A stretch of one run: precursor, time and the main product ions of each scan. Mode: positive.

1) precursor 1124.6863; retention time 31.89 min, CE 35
VERY STRONG, >70%:
1066.602
MEDIUM, 10-30%:
1065.867, 1106.596
WEAK, <10%:
995.474, 1038.515, 1067.617, 1096.521

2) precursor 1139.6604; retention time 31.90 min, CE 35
VERY STRONG, >70%:
1081.561
STRONG, 30-70%:
1121.566
WEAK, <10%:
1010.521, 1082.519, 1111.556

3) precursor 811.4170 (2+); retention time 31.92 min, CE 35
VERY STRONG, >70%:
736.764
STRONG, 30-70%:
680.463, 737.573
MEDIUM, 10-30%:
666.479, 679.773, 722.840, 788.291, 789.024, 793.687, 1164.516, 1165.530
WEAK, <10%:
308.161, 665.689, 723.512, 728.153, 728.921, 794.475, 802.116, 994.545, 995.436, 1065.510, 1066.444, 1166.489, 1222.546

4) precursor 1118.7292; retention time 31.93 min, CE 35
VERY STRONG, >70%:
486.488, 915.536
STRONG, 30-70%:
682.331, 967.069
MEDIUM, 10-30%:
953.421, 1100.409

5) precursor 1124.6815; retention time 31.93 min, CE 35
VERY STRONG, >70%:
1066.583
STRONG, 30-70%:
1065.540
MEDIUM, 10-30%:
1105.741, 1106.627
WEAK, <10%:
994.525, 995.502, 1038.705, 1067.552

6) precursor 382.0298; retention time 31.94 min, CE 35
VERY STRONG, >70%:
313.944

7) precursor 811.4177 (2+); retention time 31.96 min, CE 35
VERY STRONG, >70%:
737.053
STRONG, 30-70%:
680.203
MEDIUM, 10-30%:
666.176, 680.990, 722.969, 736.406, 788.587, 1165.413
WEAK, <10%:
666.982, 727.757, 737.884, 793.585, 794.383, 802.095, 995.431, 1065.433, 1066.483, 1164.412, 1166.531, 1221.482, 1222.519

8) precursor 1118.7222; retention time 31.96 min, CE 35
VERY STRONG, >70%:
731.391, 987.372
STRONG, 30-70%:
576.719, 795.424, 797.894
MEDIUM, 10-30%:
791.484

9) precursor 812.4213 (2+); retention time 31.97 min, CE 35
VERY STRONG, >70%:
737.189, 738.011
STRONG, 30-70%:
680.495, 681.407, 789.432
MEDIUM, 10-30%:
667.131, 724.093, 795.119, 1165.440, 1166.566, 1167.621
WEAK, <10%:
666.171, 667.994, 682.444, 723.225, 728.660, 729.643, 794.320, 803.205, 995.432, 996.506, 1066.391, 1067.466, 1068.475, 1222.448, 1223.492, 1224.625

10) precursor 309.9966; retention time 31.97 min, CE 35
VERY STRONG, >70%:
282.022
STRONG, 30-70%:
246.082, 267.955
MEDIUM, 10-30%:
204.049, 244.032
WEAK, <10%:
175.028, 176.970, 201.954, 208.063, 209.155, 239.933, 245.159, 247.104

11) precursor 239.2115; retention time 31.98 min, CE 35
VERY STRONG, >70%:
221.109
STRONG, 30-70%:
203.101, 216.234
MEDIUM, 10-30%:
89.023, 124.044, 131.175, 163.151, 198.143, 212.820, 222.961, 229.793
WEAK, <10%:
105.044, 111.114, 128.945, 159.035, 168.215, 176.048, 181.201, 197.075, 204.028, 222.256, 230.824

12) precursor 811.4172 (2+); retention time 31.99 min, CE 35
VERY STRONG, >70%:
736.773
STRONG, 30-70%:
680.235, 737.475
MEDIUM, 10-30%:
666.552, 680.962, 723.056, 788.256, 1165.554
WEAK, <10%:
308.279, 665.770, 727.995, 789.032, 793.602, 801.906, 995.489, 1065.561, 1066.446, 1067.377, 1164.507, 1166.473, 1221.490, 1222.547, 1359.430

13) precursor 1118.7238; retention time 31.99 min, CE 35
VERY STRONG, >70%:
1054.369
STRONG, 30-70%:
485.513, 486.483, 557.495, 682.171, 794.538, 1024.336
MEDIUM, 10-30%:
795.427, 1100.337
WEAK, <10%:
1049.343

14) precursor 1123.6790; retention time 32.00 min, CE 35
VERY STRONG, >70%:
1066.606
STRONG, 30-70%:
1065.583
MEDIUM, 10-30%:
1106.638
WEAK, <10%:
994.557, 995.609, 1038.591, 1067.672, 1105.791

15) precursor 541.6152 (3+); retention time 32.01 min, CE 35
VERY STRONG, >70%:
736.936
STRONG, 30-70%:
736.286
MEDIUM, 10-30%:
491.524, 509.906
WEAK, <10%:
497.969, 525.283, 526.089, 680.594

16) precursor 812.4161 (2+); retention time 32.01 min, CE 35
VERY STRONG, >70%:
737.710
STRONG, 30-70%:
681.359, 736.788
MEDIUM, 10-30%:
680.522, 723.852, 738.410, 789.257, 794.702, 1166.616
WEAK, <10%:
666.605, 667.497, 682.146, 722.997, 724.542, 790.026, 803.061, 1066.554, 1067.450, 1068.468, 1164.566, 1165.563, 1167.626, 1222.704, 1223.638, 1224.557

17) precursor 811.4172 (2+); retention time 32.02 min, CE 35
VERY STRONG, >70%:
736.770
STRONG, 30-70%:
680.278, 737.503
MEDIUM, 10-30%:
666.393, 681.031, 722.969, 788.306, 789.070, 793.680, 1164.566, 1165.563
WEAK, <10%:
665.694, 801.881, 994.370, 995.482, 1065.509, 1066.515, 1166.619, 1221.497, 1222.627, 1223.604

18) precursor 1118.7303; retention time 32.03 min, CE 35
VERY STRONG, >70%:
613.271
STRONG, 30-70%:
732.371, 1059.910, 1061.761
MEDIUM, 10-30%:
907.798, 956.383

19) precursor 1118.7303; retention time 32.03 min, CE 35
VERY STRONG, >70%:
997.070, 1072.599
STRONG, 30-70%:
408.450, 674.661, 795.323, 1007.701, 1074.685, 1087.198
MEDIUM, 10-30%:
443.267, 682.393

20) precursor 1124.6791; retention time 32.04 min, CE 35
VERY STRONG, >70%:
1066.641
MEDIUM, 10-30%:
1065.822, 1106.714
WEAK, <10%:
995.695, 1038.542, 1096.644, 1106.109

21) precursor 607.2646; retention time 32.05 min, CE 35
VERY STRONG, >70%:
395.261
WEAK, <10%:
363.329, 396.247, 575.220

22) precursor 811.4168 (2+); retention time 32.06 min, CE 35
VERY STRONG, >70%:
736.797
STRONG, 30-70%:
680.243, 737.452
MEDIUM, 10-30%:
666.368, 680.981, 723.039, 788.285, 788.963, 793.644, 1165.526
WEAK, <10%:
671.643, 728.084, 794.529, 802.085, 995.395, 1065.555, 1066.488, 1164.500, 1166.579, 1221.718, 1222.588

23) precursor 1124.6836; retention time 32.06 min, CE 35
VERY STRONG, >70%:
1066.608
STRONG, 30-70%:
1065.583
MEDIUM, 10-30%:
1106.629
WEAK, <10%:
995.584, 1038.592, 1096.695, 1105.630

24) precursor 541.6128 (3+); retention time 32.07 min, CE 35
VERY STRONG, >70%:
736.754
MEDIUM, 10-30%:
491.473
WEAK, <10%:
498.086, 509.828, 525.938, 680.372

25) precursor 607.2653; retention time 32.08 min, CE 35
VERY STRONG, >70%:
395.215
WEAK, <10%:
363.291, 396.332

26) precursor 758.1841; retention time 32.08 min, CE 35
VERY STRONG, >70%:
643.068, 736.965
STRONG, 30-70%:
325.176, 341.248, 616.698, 629.816, 659.359, 739.441, 740.278, 745.389
MEDIUM, 10-30%:
267.084, 280.993, 327.252, 329.092, 429.212, 465.193, 486.137, 502.980, 573.423, 678.408

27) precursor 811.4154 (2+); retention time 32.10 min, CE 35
VERY STRONG, >70%:
736.763
STRONG, 30-70%:
680.382, 737.531
MEDIUM, 10-30%:
666.504, 722.857, 788.323, 793.700, 1165.477
WEAK, <10%:
723.535, 728.003, 788.942, 802.139, 995.388, 1065.445, 1066.490, 1164.482, 1166.498, 1221.672, 1222.519, 1223.583

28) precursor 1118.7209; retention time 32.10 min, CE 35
VERY STRONG, >70%:
794.485, 1082.555
STRONG, 30-70%:
675.673, 720.928, 956.486, 987.490, 1089.999
MEDIUM, 10-30%:
666.414, 1096.655

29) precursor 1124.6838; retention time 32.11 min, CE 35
VERY STRONG, >70%:
1066.652
MEDIUM, 10-30%:
1065.767, 1106.582
WEAK, <10%:
995.595, 1038.598, 1067.677, 1096.571, 1105.668

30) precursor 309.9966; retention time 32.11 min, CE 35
VERY STRONG, >70%:
282.028
STRONG, 30-70%:
246.058, 267.984
MEDIUM, 10-30%:
204.066, 244.104
WEAK, <10%:
177.079, 202.030, 208.046, 209.153, 239.957, 245.022, 247.091

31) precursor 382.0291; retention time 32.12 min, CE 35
VERY STRONG, >70%:
313.932

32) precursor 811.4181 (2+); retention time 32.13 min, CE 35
VERY STRONG, >70%:
737.013
STRONG, 30-70%:
680.197
MEDIUM, 10-30%:
666.078, 680.913, 722.987, 736.319, 788.520, 1165.566
WEAK, <10%:
667.080, 737.872, 793.321, 794.058, 802.511, 995.480, 1065.493, 1066.495, 1164.598, 1166.596, 1222.493

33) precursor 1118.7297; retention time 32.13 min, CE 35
VERY STRONG, >70%:
1100.461
STRONG, 30-70%:
671.890, 681.388, 845.698, 956.260, 1006.869, 1075.573, 1098.586
MEDIUM, 10-30%:
486.350, 505.111, 794.694

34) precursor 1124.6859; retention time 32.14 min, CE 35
VERY STRONG, >70%:
1066.638
STRONG, 30-70%:
1065.628
MEDIUM, 10-30%:
1106.598
WEAK, <10%:
994.524, 995.625, 1038.590, 1067.621, 1096.571, 1105.585

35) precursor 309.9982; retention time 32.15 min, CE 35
VERY STRONG, >70%:
281.992
STRONG, 30-70%:
246.053, 267.906
MEDIUM, 10-30%:
203.976, 244.008
WEAK, <10%:
174.979, 177.051, 201.995, 208.185, 209.125, 210.107, 239.976, 245.238, 247.068

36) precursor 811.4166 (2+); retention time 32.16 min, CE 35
VERY STRONG, >70%:
736.914
STRONG, 30-70%:
680.244
MEDIUM, 10-30%:
681.029, 723.000, 788.438, 1165.462
WEAK, <10%:
666.132, 666.987, 728.661, 737.966, 793.267, 794.012, 801.988, 1065.418, 1066.449, 1164.422, 1166.501, 1222.480, 1223.511

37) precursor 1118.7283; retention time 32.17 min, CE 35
VERY STRONG, >70%:
794.403
STRONG, 30-70%:
819.450, 924.531, 956.264
MEDIUM, 10-30%:
396.376, 926.537, 1082.165
WEAK, <10%:
827.536

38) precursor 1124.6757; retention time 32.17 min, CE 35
VERY STRONG, >70%:
1066.606
MEDIUM, 10-30%:
1065.638, 1106.664
WEAK, <10%:
995.669, 1038.589, 1067.689, 1096.804, 1105.909

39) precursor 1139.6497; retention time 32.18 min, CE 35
VERY STRONG, >70%:
1081.505
STRONG, 30-70%:
1121.658
WEAK, <10%:
1010.579, 1111.617

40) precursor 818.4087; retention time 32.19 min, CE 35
VERY STRONG, >70%:
680.010, 736.582, 786.359
STRONG, 30-70%:
777.852, 786.986
MEDIUM, 10-30%:
472.223, 665.718, 722.481, 744.218, 778.576, 800.824, 801.653
WEAK, <10%:
441.314, 455.287, 554.303, 571.329, 578.439, 642.384, 666.380, 673.794, 687.789, 688.461, 727.763, 730.413, 735.279, 745.011, 763.986, 793.081, 795.782, 808.406

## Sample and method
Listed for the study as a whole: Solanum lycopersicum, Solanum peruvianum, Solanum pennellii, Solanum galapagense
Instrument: LTQ-FT (Thermo Fisher Scientific)
This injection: organism: Solanum peruvianum; tissue: fruit; cultivar: LA0372
Project: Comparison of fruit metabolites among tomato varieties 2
